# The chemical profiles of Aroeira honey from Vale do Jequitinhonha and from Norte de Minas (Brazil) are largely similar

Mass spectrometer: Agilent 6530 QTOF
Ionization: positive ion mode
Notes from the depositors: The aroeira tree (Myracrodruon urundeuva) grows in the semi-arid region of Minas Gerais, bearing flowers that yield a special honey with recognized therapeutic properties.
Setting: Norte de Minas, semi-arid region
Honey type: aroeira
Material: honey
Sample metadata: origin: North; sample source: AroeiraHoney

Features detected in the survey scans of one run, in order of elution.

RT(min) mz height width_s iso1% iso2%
4.22 254.959 1.9e3 7 - -
4.22 157.010 1.5e3 14 - -
4.22 238.982 1.3e3 8 - -
4.22 353.032 1.3e3 7 - -
4.22 273.095 1.2e3 28 - -
4.23 275.008 4.2e3 5 - -
4.23 261.021 2.2e3 5 - -
4.23 142.993 1.8e3 7 - -
4.23 296.988 1.6e3 5 - -
4.23 441.297 1.5e3 24 65 -
4.24 414.271 2.3e3 66 - -
4.25 327.069 3.9e3 24 - -
4.25 229.153 1.6e3 5 - -
4.26 270.096 1.6e3 18 - -
4.26 116.930 1.2e3 9 - -
4.28 255.048 1.7e3 10 - -
4.29 122.097 3.5e3 3 - -
4.29 315.157 2.9e3 5 - -
4.29 329.172 2.7e3 5 - -
4.29 109.944 2.2e3 3 - -
4.29 245.078 1.8e3 3 - -
4.29 122.968 1.7e3 8 - -
4.29 579.292 1.4e3 3 - -
4.29 271.265 1.2e3 6 - -
4.29 121.029 4.0e3 4 - -
4.29 297.240 2.9e3 4 - -
4.29 393.297 2.4e3 35 27 -
4.29 179.071 1.7e3 4 - -
4.29 273.185 1.3e3 7 - -
4.29 158.997 1.2e3 8 - -
4.30 268.107 1.5e3 6 - -
4.31 136.063 2.9e3 13 - -
4.31 161.060 2.4e3 18 - -
4.32 137.061 1.3e3 10 - -
4.32 124.040 1.3e3 5 - -
4.33 279.159 2.0e3 20 - -
4.33 280.104 1.9e3 5 - -
4.33 340.144 1.2e3 8 - -
4.33 116.933 1.2e3 8 - -
4.34 122.025 1.8e3 11 - -
4.34 253.072 3.1e3 28 19 -
4.34 343.158 2.3e3 44 - -
4.34 174.102 1.8e3 7 - -
4.35 246.088 4.7e3 7 - -
4.35 339.127 2.3e3 20 - -
4.35 219.049 1.5e3 10 - -
4.35 522.220 1.3e3 16 - -
4.36 212.091 1.4e3 11 - -
4.36 330.089 1.3e3 5 - -
4.37 216.066 2.5e3 9 - -
4.37 126.967 1.4e3 11 - -
4.38 232.133 2.4e3 51 - -
4.38 152.981 1.6e3 24 - -
4.38 107.049 1.2e3 9 - -
4.39 280.107 1.7e3 6 - -
4.40 116.931 1.3e3 17 - -
4.40 312.135 1.7e3 14 - -
4.40 223.063 1.3e3 14 - -
4.40 141.001 1.2e3 2 - -
4.41 179.070 2.0e3 18 - -
4.41 157.007 1.2e3 18 - -
4.43 122.096 2.4e3 4 - -
4.43 149.061 2.1e3 18 - -
4.43 109.944 1.9e3 3 - -
4.43 170.997 1.6e3 23 - -
4.43 312.138 1.4e3 18 - -
4.43 270.098 1.2e3 19 - -
4.44 329.173 1.7e3 6 - -
4.45 167.034 2.0e3 22 - -
4.45 114.949 1.4e3 18 - -
4.45 166.959 1.7e3 14 - -
4.45 126.057 1.2e3 4 - -
4.48 123.047 1.6e3 3 - -
4.48 126.055 1.3e3 10 - -
4.49 161.062 2.9e3 17 - -
4.49 265.022 1.5e3 3 - -
4.50 280.111 1.9e3 3 - -
4.52 132.102 2.7e3 13 - -
4.52 177.055 1.3e3 7 - -
4.54 174.991 1.4e3 49 - -
4.55 391.285 2.7e3 113 - -
4.55 309.057 2.2e3 13 - -
4.55 133.928 2.0e3 131 - -
4.56 293.064 2.9e3 27 - -
4.56 122.968 1.7e3 15 - -
4.56 125.927 1.5e3 2 - -
4.56 353.301 1.2e3 6 - -
4.56 315.159 1.2e3 18 - -
4.57 106.065 5.4e3 4 - -
4.57 109.944 1.6e3 3 - -
4.57 122.965 1.4e3 5 - -
4.57 287.076 1.3e3 15 - -
4.60 229.155 2.5e3 13 - -
4.60 381.144 2.4e3 31 - -
4.61 361.167 1.3e3 14 - -
4.62 188.071 1.6e3 9 - -
4.63 327.069 2.3e3 11 - -
4.64 122.024 4.0e3 7 - -
4.64 145.051 1.7e3 5 - -
4.65 234.076 4.9e3 9 - -
4.65 126.967 1.2e3 20 - -
4.66 216.066 4.6e3 8 23 -
4.66 136.063 2.6e3 7 - -
4.66 235.081 1.4e3 5 - -
4.67 268.105 1.3e3 6 - -
4.67 162.095 1.3e3 3 - -
4.67 152.903 1.7e3 40 - -
4.70 110.070 1.3e3 23 - -
4.71 309.122 1.3e3 5 - -
4.72 216.121 1.2e3 6 - -
4.73 204.059 1.2e3 3 - -
4.74 441.301 1.3e3 11 - -
4.75 232.133 2.6e3 10 - -
4.75 109.944 1.7e3 3 - -
4.75 301.195 1.2e3 4 - -
4.76 122.097 2.4e3 4 - -
4.76 124.038 1.2e3 4 - -
4.77 148.076 1.3e3 31 - -
4.78 328.130 4.4e3 23 - -
4.79 145.051 1.3e3 5 - -
4.80 346.142 2.3e3 27 - -
4.80 134.894 1.7e3 34 - -
4.80 312.140 1.3e3 23 - -
4.81 280.118 5.2e3 27 - -
4.83 358.151 1.5e3 12 - -
4.83 322.130 1.2e3 6 - -
4.83 241.032 1.2e3 3 - -
4.86 122.024 2.6e3 7 - -
4.86 378.177 1.7e3 27 - -
4.86 265.025 1.6e3 24 - -
4.86 116.932 1.4e3 65 - -
4.87 111.045 3.3e3 19 - -
4.88 146.061 3.9e3 9 - -
4.88 298.129 3.4e3 24 - -
4.88 310.124 1.2e3 4 - -
4.90 281.122 1.2e3 14 - -
4.90 140.986 1.2e3 9 - -
4.91 232.135 2.4e3 16 - -
4.91 244.942 1.9e3 62 - -
4.91 313.090 1.9e3 13 29 -
4.91 361.164 1.4e3 6 - -
4.91 378.180 1.2e3 4 - -
4.92 132.102 5.3e3 25 - -
4.92 109.945 1.9e3 4 - -
4.92 329.170 1.5e3 5 - -
4.92 425.196 1.2e3 6 - -
4.93 365.107 2.1e3 79 - -
4.93 356.170 2.1e3 11 30 -
4.94 367.118 1.3e3 24 - -
4.94 491.137 2.7e3 23 - -
4.94 149.059 1.8e3 7 - -
4.95 122.966 1.7e3 8 - -
4.96 465.118 1.3e3 23 - -
4.96 219.048 1.3e3 9 - -
4.97 140.958 1.5e3 29 - -
4.97 123.079 1.4e3 7 - -
4.97 118.065 1.3e3 10 - -
4.97 488.175 1.2e3 7 - -
4.98 109.065 1.9e3 7 - -
4.98 152.902 1.2e3 4 - -
4.99 121.064 4.8e3 9 17 -
4.99 504.207 2.2e3 35 - -
4.99 345.062 1.5e3 4 - -
4.99 362.116 1.4e3 32 - -
4.99 107.049 2.7e3 7 - -
4.99 144.048 1.7e3 9 - -
4.99 345.057 1.5e3 9 - -
4.99 507.186 1.4e3 9 - -
5.00 473.128 2.1e3 20 - -
5.00 522.218 1.5e3 21 - -
5.00 116.071 1.4e3 14 - -
5.00 103.055 1.2e3 7 - -
5.00 361.168 1.2e3 7 - -
5.01 137.060 2.9e3 8 - -
5.01 329.175 1.4e3 4 - -
5.02 309.115 1.5e3 13 - -
5.04 282.134 4.4e3 32 - -
5.04 300.145 3.2e3 32 - -
5.05 404.156 2.3e3 25 - -
5.06 180.066 3.2e3 7 - -
5.06 143.034 2.3e3 20 - -
5.07 328.136 2.6e3 17 - -
5.07 330.153 2.1e3 8 - -
5.07 279.158 2.0e3 39 - -
5.07 271.080 1.2e3 4 - -
5.08 294.208 2.3e3 8 - -
5.08 340.141 2.1e3 7 - -
5.08 152.981 1.4e3 16 - -
5.08 128.107 1.3e3 14 - -
5.08 174.991 1.2e3 23 - -
5.09 488.178 2.2e3 21 40 -
5.09 212.129 1.6e3 21 - -
5.09 441.803 1.3e3 38 - -
5.09 223.064 1.2e3 8 - -
5.10 161.067 4.4e3 22 - -
5.10 100.933 1.9e3 98 - -
5.10 220.082 1.9e3 16 - -
5.10 330.087 1.6e3 8 - -
5.11 314.160 4.0e3 6 - -
5.11 125.023 1.2e3 9 - -
5.12 194.081 2.6e3 9 - -
5.12 378.178 1.6e3 9 - -
5.13 136.931 5.5e3 188 - -
5.13 317.140 1.6e3 14 - -
5.14 275.111 3.0e3 10 - -
5.14 241.155 1.3e3 7 - -
5.14 353.304 1.2e3 38 - -
5.14 107.070 1.2e3 2 - -
5.15 122.096 2.5e3 4 - -
5.15 391.283 1.8e3 5 - -
5.15 297.241 1.7e3 19 - -
5.15 122.966 1.6e3 9 - -
5.15 332.106 1.2e3 11 - -
5.15 180.102 2.4e3 13 - -
5.15 232.134 2.3e3 45 - -
5.15 273.095 1.5e3 14 - -
5.15 301.090 1.3e3 19 - -
5.15 378.173 1.2e3 12 - -
5.16 356.169 2.2e3 10 - -
5.16 315.159 1.7e3 23 - -
5.16 194.118 1.2e3 29 - -
5.17 224.093 1.3e3 16 - -
5.19 259.138 2.6e3 20 - -
5.19 249.152 1.5e3 14 - -
5.21 280.114 1.8e3 13 - -
5.21 125.023 1.4e3 7 - -
5.23 347.096 1.6e3 11 - -
5.23 329.175 1.4e3 5 - -
5.24 126.968 1.3e3 24 - -
5.24 109.102 1.3e3 5 - -
5.26 162.092 1.9e3 14 - -
5.26 112.956 1.9e3 18 - -
5.27 408.166 1.5e3 14 - -
5.28 195.066 2.2e3 6 - -
5.28 327.049 2.2e3 6 - -
5.28 127.073 1.6e3 20 - -
5.29 271.082 3.6e3 6 - -
5.29 286.093 1.3e3 15 - -
5.29 150.091 1.2e3 15 - -
5.30 118.920 4.3e3 182 - -
5.30 287.076 2.9e3 24 - -
5.30 289.092 1.6e3 6 - -
5.31 341.170 1.4e3 11 - -
5.33 109.944 1.7e3 3 - -
5.34 106.066 5.4e3 3 14 -
5.34 122.097 2.9e3 4 - -
5.34 241.154 2.7e3 18 - -
5.34 122.967 1.7e3 5 - -
5.34 301.189 1.5e3 5 - -
5.36 121.030 3.0e3 15 - -
5.37 439.201 1.6e3 16 - -
5.37 167.033 1.6e3 7 - -
5.38 330.156 5.0e3 4 - -
5.38 144.102 4.1e3 12 - -
5.38 141.003 1.3e3 6 - -
5.39 326.161 1.6e3 6 - -
5.39 408.164 1.2e3 12 41 -
5.40 356.170 1.4e3 13 - -
5.40 279.158 1.4e3 22 - -
5.41 140.957 1.5e3 13 - -
5.41 223.064 1.3e3 10 - -
5.42 161.063 1.9e3 8 - -
5.42 164.986 1.3e3 7 - -
5.43 182.997 2.7e3 6 - -
5.44 438.197 5.3e3 22 - -
5.44 232.062 3.7e3 7 - -
5.44 347.090 2.6e3 10 - -
5.44 239.995 1.7e3 3 - -
5.44 216.121 1.6e3 8 - -
5.44 430.155 1.3e3 6 - -
5.45 241.945 2.1e3 65 - -
5.45 145.051 1.7e3 10 - -
5.45 114.949 1.4e3 10 - -
5.45 344.173 1.2e3 6 - -
5.45 414.138 1.2e3 8 - -
5.46 430.161 1.8e3 3 - -
5.46 269.067 1.7e3 26 - -
5.46 478.186 1.5e3 3 - -
5.46 273.097 1.3e3 8 - -
5.47 268.118 3.2e3 6 - -
5.47 204.066 2.4e3 6 - -
5.47 148.076 1.4e3 9 - -
5.48 128.951 3.9e3 132 - -
5.48 251.104 3.7e3 6 - -
5.48 329.170 1.7e3 16 - -
5.48 122.097 2.8e3 4 - -
5.48 294.121 2.2e3 7 - -
5.48 502.190 1.6e3 6 - -
5.48 345.137 1.5e3 6 - -
5.49 251.102 4.0e3 5 - -
5.49 194.082 2.7e3 8 - -
5.50 122.969 1.6e3 47 - -
5.51 316.139 1.7e3 7 - -
5.52 179.071 1.3e3 3 - -
5.53 484.182 2.4e3 16 - -
5.53 224.093 1.9e3 7 - -
5.53 110.071 1.7e3 16 - -
5.53 478.191 1.3e3 7 - -
5.53 198.113 1.2e3 8 - -
5.54 358.150 2.7e3 32 - -
5.54 166.960 1.3e3 28 - -
5.55 152.058 1.8e3 9 - -
5.56 309.059 5.4e3 26 - -
5.56 322.130 2.8e3 19 - -
5.56 384.151 2.4e3 8 - -
5.56 265.023 1.8e3 6 - -
5.57 116.071 2.3e3 8 - -
5.57 251.055 1.3e3 17 - -
5.57 122.025 1.3e3 13 - -
5.57 142.906 1.2e3 7 - -
5.58 398.144 1.6e3 13 - -
5.58 414.141 1.3e3 14 - -
5.58 317.087 1.2e3 9 - -
5.59 170.082 1.4e3 6 - -
5.60 328.139 5.6e3 9 20 -
5.60 326.158 1.9e3 13 - -
5.60 473.128 1.8e3 9 - -
5.60 265.026 1.4e3 4 - -
5.61 152.980 1.3e3 6 - -
5.62 106.065 5.2e3 4 - -
5.62 465.122 1.8e3 11 - -
5.62 161.060 1.7e3 13 - -
5.62 134.941 1.2e3 22 - -
5.63 121.029 2.2e3 13 - -
5.63 122.067 1.4e3 3 - -
5.63 103.055 1.3e3 5 - -
5.64 414.271 1.8e3 32 - -
5.64 301.090 1.6e3 8 - -
5.64 170.997 1.5e3 23 - -
5.65 144.066 4.6e3 5 - -
5.65 165.055 3.0e3 6 - -
5.65 102.128 2.6e3 36 - -
5.66 275.111 2.3e3 5 - -
5.67 123.045 4.6e3 6 - -
5.67 315.156 1.7e3 15 - -
5.68 137.059 1.8e3 6 - -
5.68 223.060 1.7e3 5 - -
5.69 144.103 2.2e3 7 - -
5.69 146.060 2.9e3 7 - -
5.69 253.073 1.5e3 4 - -
5.69 110.070 1.4e3 6 - -
5.70 311.074 5.5e3 5 - -
5.70 329.068 1.9e3 6 - -
5.70 323.132 1.4e3 5 - -
5.70 472.142 1.2e3 35 - -
5.70 126.968 1.2e3 15 - -
5.71 222.113 4.4e3 5 21 -
5.71 219.063 2.3e3 4 - -
5.71 140.958 1.8e3 29 - -
5.71 256.120 1.4e3 5 - -
5.71 177.056 1.3e3 46 - -
5.72 314.162 1.2e3 5 - -
5.74 341.170 1.6e3 6 - -
5.74 166.960 1.4e3 6 - -
5.74 130.067 1.4e3 7 - -
5.75 430.158 1.8e3 8 - -
5.75 139.006 1.7e3 4 - -
5.75 152.982 1.3e3 18 - -
5.76 152.903 1.8e3 33 - -
5.77 106.066 5.4e3 4 - -
5.77 149.060 1.9e3 5 - -
5.77 139.009 1.2e3 4 - -
5.78 232.155 3.5e3 3 24 28
5.78 326.160 2.2e3 5 - -
5.78 365.132 1.8e3 9 - -
5.78 204.064 1.7e3 5 - -
5.78 441.803 1.2e3 16 - -
5.79 141.959 1.7e3 19 - -
5.80 149.056 1.8e3 5 - -
5.80 232.149 3.3e3 16 - -
5.80 385.112 2.1e3 6 - -
5.80 325.149 1.4e3 14 - -
5.81 542.188 1.5e3 6 - -
5.81 450.176 1.3e3 22 - -
5.82 310.091 1.8e3 8 - -
5.82 254.104 1.5e3 5 - -
5.82 137.965 1.4e3 8 - -
5.83 174.992 1.3e3 8 - -
5.83 326.126 1.2e3 6 - -
5.84 250.165 1.9e3 29 - -
5.84 502.194 1.9e3 46 - -
5.85 347.096 1.8e3 9 - -
5.86 140.071 3.4e3 5 - -
5.86 504.208 1.4e3 14 - -
5.86 356.136 1.3e3 10 - -
5.86 178.124 1.3e3 4 - -
5.88 414.140 2.3e3 11 - -
5.89 321.145 1.4e3 5 - -
5.89 265.025 1.2e3 14 - -
5.90 397.127 1.3e3 8 - -
5.90 234.077 1.2e3 5 - -
5.91 393.298 2.2e3 58 - -
5.91 109.945 1.4e3 3 - -
5.91 106.065 5.4e3 3 - -
5.91 396.130 4.5e3 6 - -
5.92 346.150 3.2e3 5 - -
5.92 399.140 1.5e3 7 - -
5.93 381.138 4.7e3 10 - -
5.93 170.996 1.6e3 24 - -
5.93 469.195 1.2e3 5 - -
